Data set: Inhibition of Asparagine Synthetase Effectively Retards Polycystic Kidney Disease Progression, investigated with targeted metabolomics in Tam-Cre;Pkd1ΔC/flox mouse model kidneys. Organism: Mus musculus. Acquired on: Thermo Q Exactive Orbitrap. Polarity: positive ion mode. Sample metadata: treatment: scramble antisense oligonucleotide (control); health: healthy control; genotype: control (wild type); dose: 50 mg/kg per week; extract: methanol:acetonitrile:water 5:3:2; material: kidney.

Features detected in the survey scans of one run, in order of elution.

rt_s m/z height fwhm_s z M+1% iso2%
110 272.131 6.1e5 1 - - -
110 218.904 3.4e5 2 - - -
110 216.906 3.4e5 2 - - -
110 170.118 3.4e5 1 - - -
110 275.011 3.3e5 1 - - -
110 555.354 2.4e5 1 - - -
110 577.367 2.4e5 1 - - -
110 158.523 2.0e5 1 - - -
110 621.393 2.0e5 1 - - -
110 231.022 1.8e5 1 - - -
110 212.012 1.7e5 2 - - -
110 149.023 1.6e5 2 - - -
110 279.990 1.6e5 1 - - -
110 170.985 1.6e5 9 - - -
110 169.086 1.5e5 6 - - -
110 188.128 1.5e5 1 - - -
110 459.256 1.4e5 2 - - -
110 416.249 1.4e5 1 - - -
110 304.154 1.3e5 1 - - -
110 449.624 1.1e5 1 - - -
110 162.055 1.0e5 2 - - -
110 153.091 9.0e4 5 - - -
110 159.969 2.6e6 4 1 4 -
110 105.034 9.3e5 1 - - -
110 558.736 7.2e5 1 - - -
110 118.086 6.5e5 12 - - -
110 385.220 6.5e5 1 - - -
110 174.022 6.1e5 2 - - -
110 329.159 4.7e5 86 - - -
110 371.131 3.9e5 1 - - -
110 449.108 3.4e5 1 - - -
110 363.238 3.4e5 2 - - -
110 234.116 3.2e5 1 - - -
110 562.732 2.7e5 1 - - -
110 361.222 2.1e5 85 - - -
110 447.092 2.0e5 1 - - -
110 643.406 2.0e5 1 - - -
110 972.533 1.6e5 1 - - -
110 167.107 1.4e5 5 - - -
110 493.984 1.1e5 1 - - -
110 460.275 9.9e4 1 - - -
110 211.169 7.8e4 2 - - -
110 199.097 7.7e4 5 - - -
111 553.757 1.8e6 1 1 11 92
111 512.730 9.7e5 1 - - -
111 180.990 9.4e5 5 1 6 14
111 514.728 8.5e5 2 - - -
111 557.753 7.8e5 1 1 16 20
111 560.734 7.1e5 1 - - -
111 218.211 6.9e5 1 - - -
111 551.759 5.8e5 1 - - -
111 213.142 5.7e5 2 - - -
111 113.096 5.2e5 1 - - -
111 139.963 4.7e5 7 - - -
111 271.985 4.1e5 2 - - -
111 448.211 4.0e5 1 - - -
111 516.726 3.6e5 1 - - -
111 510.732 3.4e5 2 - - -
111 274.201 3.3e5 1 - - -
111 296.170 2.9e5 1 - - -
111 556.738 2.4e5 1 - - -
111 171.099 2.3e5 2 - - -
111 174.185 2.2e5 1 - - -
111 185.983 2.0e5 3 - - -
111 537.677 1.7e5 1 3 113 -
111 222.112 1.7e5 2 - - -
111 169.122 1.7e5 4 - - -
111 123.117 1.7e5 2 - - -
111 417.157 1.6e5 1 - - -
111 665.419 1.6e5 1 - - -
111 142.959 1.5e5 7 - - -
111 508.660 1.5e5 1 - - -
111 258.110 1.4e5 2 - - -
111 297.144 1.3e5 1 - - -
111 365.193 1.3e5 2 - - -
111 192.069 1.2e5 1 - - -
111 273.076 1.2e5 1 - - -
111 157.974 1.2e5 64 - - -
111 261.036 1.2e5 1 - - -
111 237.170 1.1e5 1 - - -
111 183.982 1.1e5 3 - - -
111 478.975 1.0e5 1 - - -
111 312.004 1.0e5 1 - - -
111 224.128 1.0e5 5 - - -
111 151.112 9.3e4 8 - - -
111 185.081 9.2e4 7 - - -
111 181.988 8.9e4 9 - - -
111 318.192 8.4e4 1 - - -
111 374.254 1.7e6 1 1 18 -
111 240.150 3.8e5 1 - - -
111 436.160 3.6e5 1 - - -
111 183.986 3.5e5 4 - - -
111 200.000 2.7e5 5 - - -
111 286.201 2.2e5 1 - - -
111 362.254 2.2e5 1 - - -
111 138.995 2.1e5 9 - - -
111 257.168 2.0e5 3 - - -
111 172.097 1.8e5 1 - - -
111 290.160 1.6e5 2 - - -
111 227.128 1.4e5 3 - - -
